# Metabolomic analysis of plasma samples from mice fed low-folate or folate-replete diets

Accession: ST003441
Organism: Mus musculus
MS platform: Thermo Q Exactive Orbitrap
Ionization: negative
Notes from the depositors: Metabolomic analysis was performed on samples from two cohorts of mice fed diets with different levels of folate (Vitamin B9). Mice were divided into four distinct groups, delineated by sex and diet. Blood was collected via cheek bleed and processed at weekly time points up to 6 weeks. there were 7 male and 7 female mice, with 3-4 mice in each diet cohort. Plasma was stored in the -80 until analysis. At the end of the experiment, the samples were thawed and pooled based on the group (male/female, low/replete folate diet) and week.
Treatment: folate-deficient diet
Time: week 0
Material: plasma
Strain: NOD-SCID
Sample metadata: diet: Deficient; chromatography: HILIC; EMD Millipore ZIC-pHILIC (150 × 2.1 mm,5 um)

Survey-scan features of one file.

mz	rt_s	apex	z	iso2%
484.365	102	3.3e6	1	5
298.944	102	2.9e6	-	-
267.233	102	2.2e6	1	-
311.169	102	2.2e6	1	-
470.350	102	2.1e6	1	-
894.593	102	1.2e6	-	-
452.339	102	5.8e5	-	-
255.233	103	2.2e8	1	1
279.233	103	1.9e8	1	2
281.249	103	1.3e8	1	2
277.218	103	3.4e7	1	3
303.233	103	1.2e7	1	3
374.246	103	9.6e6	1	4
280.265	103	7.1e6	1	-
284.268	103	7.1e6	-	-
301.218	103	6.7e6	1	-
305.249	103	3.4e6	1	-
275.202	103	2.0e6	1	-
265.148	103	1.9e6	1	-
500.360	103	1.1e6	-	-
297.154	103	1.1e6	-	-
482.349	103	9.9e5	1	-
253.218	104	7.1e7	1	2
846.593	104	5.1e6	1	19
386.255	104	2.9e6	1	-
241.218	104	2.7e6	1	-
344.154	104	2.6e6	1	-
295.228	104	2.5e6	1	-
269.249	104	2.1e6	1	-
319.229	104	1.9e6	1	-
299.260	104	1.5e6	1	-
456.334	104	1.3e6	1	-
335.060	104	1.1e6	1	-
368.245	104	1.1e6	-	-
468.334	104	7.6e5	-	-
394.227	104	6.5e5	1	-
329.177	104	6.4e5	-	-
227.202	105	3.7e7	1	1
296.260	105	1.1e7	1	3
297.244	105	6.6e6	1	-
251.202	105	2.0e6	1	-
249.186	105	9.1e5	-	-
486.344	105	8.1e5	1	-
255.251	105	6.2e5	-	-
237.150	107	8.9e6	1	-
225.186	107	6.2e6	1	-
278.249	107	4.1e6	-	-
294.244	107	2.4e6	1	-
498.344	107	1.0e6	1	-
239.202	107	8.4e5	-	-
248.081	107	8.1e5	2	-
485.349	107	7.5e5	-	-
293.213	107	7.0e5	-	-
235.163	107	6.4e5	-	-
342.229	108	1.3e7	1	3
293.176	108	1.4e6	1	-
223.171	108	1.3e6	-	-
241.181	108	1.0e6	1	-
213.186	108	9.3e5	-	-
384.240	108	9.2e5	-	-
481.237	108	7.8e5	-	-
402.251	108	7.6e5	-	-
442.318	108	7.3e5	-	-
484.329	108	6.7e5	1	-
463.284	108	6.2e5	-	-
267.197	108	6.1e5	-	-
199.171	109	4.9e6	1	-
628.329	109	3.4e6	-	-
271.228	109	2.9e6	1	-
269.212	109	1.8e6	1	-
239.166	109	1.3e6	-	-
356.245	109	9.9e5	1	-
223.134	109	9.2e5	-	-
291.125	109	8.3e5	2	-
207.070	109	7.6e5	-	-
354.193	109	7.5e5	-	-
314.271	110	1.3e7	1	-
312.255	110	9.8e6	1	4
315.255	110	5.3e6	1	-
310.239	110	2.8e6	1	-
170.119	110	2.0e6	-	-
311.223	110	2.0e6	1	-
500.279	110	1.4e6	1	-
209.119	110	1.2e6	-	-
242.171	110	1.1e6	-	-
308.224	110	1.0e6	1	-
197.155	110	8.8e5	-	-
250.218	110	7.9e5	-	-
252.234	110	6.3e5	-	-
306.208	110	5.8e5	-	-
276.234	110	5.7e5	-	-
584.359	111	9.6e6	1	6
582.344	111	4.7e6	1	-
313.239	111	4.7e6	1	-
340.214	111	2.6e6	1	-
476.279	111	1.8e6	1	-
185.155	111	1.6e6	-	-
268.229	111	1.6e6	1	-
606.343	111	1.4e6	1	20
292.229	111	1.2e6	1	-
480.310	111	1.2e6	-	-
602.311	111	1.0e6	1	-
251.129	111	9.2e5	-	-
374.220	111	8.9e5	-	-
298.239	111	8.3e5	-	-
265.145	111	6.6e5	-	-
240.161	111	6.3e5	-	-
580.327	112	2.2e7	1	-
604.327	112	4.4e6	1	-
358.224	112	3.2e6	1	-
326.234	112	3.1e6	-	-
328.214	112	2.4e6	1	-
253.145	112	2.2e6	1	-
356.209	112	2.2e6	1	-
437.268	112	2.1e6	-	-
524.279	112	1.7e6	-	-
459.252	112	1.7e6	1	-
434.240	112	1.4e6	-	-
629.332	112	1.3e6	1	-
213.150	112	8.7e5	-	-
187.134	112	8.1e5	-	-
266.140	112	8.0e5	-	-
457.237	112	7.8e5	1	-
243.197	112	7.7e5	-	-
409.237	113	6.9e6	1	-
314.198	113	3.3e6	1	-
452.279	113	1.9e6	1	-
327.219	113	1.6e6	-	-
284.224	113	1.5e6	1	-
169.124	113	1.3e6	-	-
324.219	113	8.8e5	-	-
183.139	113	7.3e5	-	-
322.203	113	5.8e5	-	-
331.250	115	3.0e6	1	-
435.253	115	2.5e6	1	-
286.239	115	2.4e6	1	-
344.208	115	1.4e6	-	-
494.326	115	1.2e6	-	-
287.223	115	1.1e6	-	-
156.103	115	7.0e5	-	-
208.135	115	6.3e5	-	-
464.278	115	5.8e5	-	-
556.328	116	2.6e7	1	6
157.124	116	2.2e7	1	-
433.237	116	5.8e6	-	-
330.266	116	5.6e6	1	-
165.041	116	1.9e6	-	-
312.219	116	9.1e5	-	-
554.312	116	6.6e5	1	-
171.139	117	1.1e7	1	-
328.250	117	7.2e6	1	-
329.234	117	3.5e6	1	-
498.290	117	1.2e6	1	-
173.119	117	1.1e6	-	-
270.208	117	1.1e6	1	-
203.129	117	1.0e6	-	-
512.269	117	9.2e5	1	-
268.065	117	7.3e5	-	-
349.003	118	1.3e6	1	-
518.326	118	8.6e5	-	-
321.045	119	1.2e7	1	4
184.135	119	1.4e6	-	-
302.234	119	1.0e6	-	-
143.108	120	1.8e7	1	-
155.108	120	1.2e6	-	-
256.192	120	1.1e6	-	-
229.018	120	6.6e5	-	-
199.007	121	4.9e6	1	7
343.214	121	3.5e6	1	13
346.261	121	1.2e6	-	-
298.203	121	1.0e6	-	-
286.166	121	8.2e5	-	-
347.245	121	6.7e5	1	-
344.245	123	1.6e6	1	-
224.130	124	2.5e6	1	-
333.008	124	2.0e6	1	-
189.114	124	9.4e5	-	-
341.198	124	7.4e5	1	-
242.177	125	2.3e7	1	1
385.235	125	1.3e6	1	-
185.119	125	1.1e6	-	-
355.224	125	5.9e5	-	-
284.187	126	8.3e5	1	-
240.161	126	7.4e5	-	-
305.144	126	7.3e5	-	-
168.103	126	6.9e5	-	-
129.092	127	2.1e7	1	-
514.285	127	1.5e7	1	4
329.198	127	1.1e6	1	-
237.125	128	4.6e6	1	-
210.114	128	1.7e6	-	-
371.219	128	1.7e6	1	10
159.103	128	9.9e5	-	-
187.007	128	9.5e5	-	-
345.229	128	8.6e5	-	-
268.156	128	8.0e5	-	-
303.128	128	6.0e5	-	-
228.161	130	9.2e6	1	-
300.182	130	7.4e6	1	-
205.109	130	4.2e6	1	-
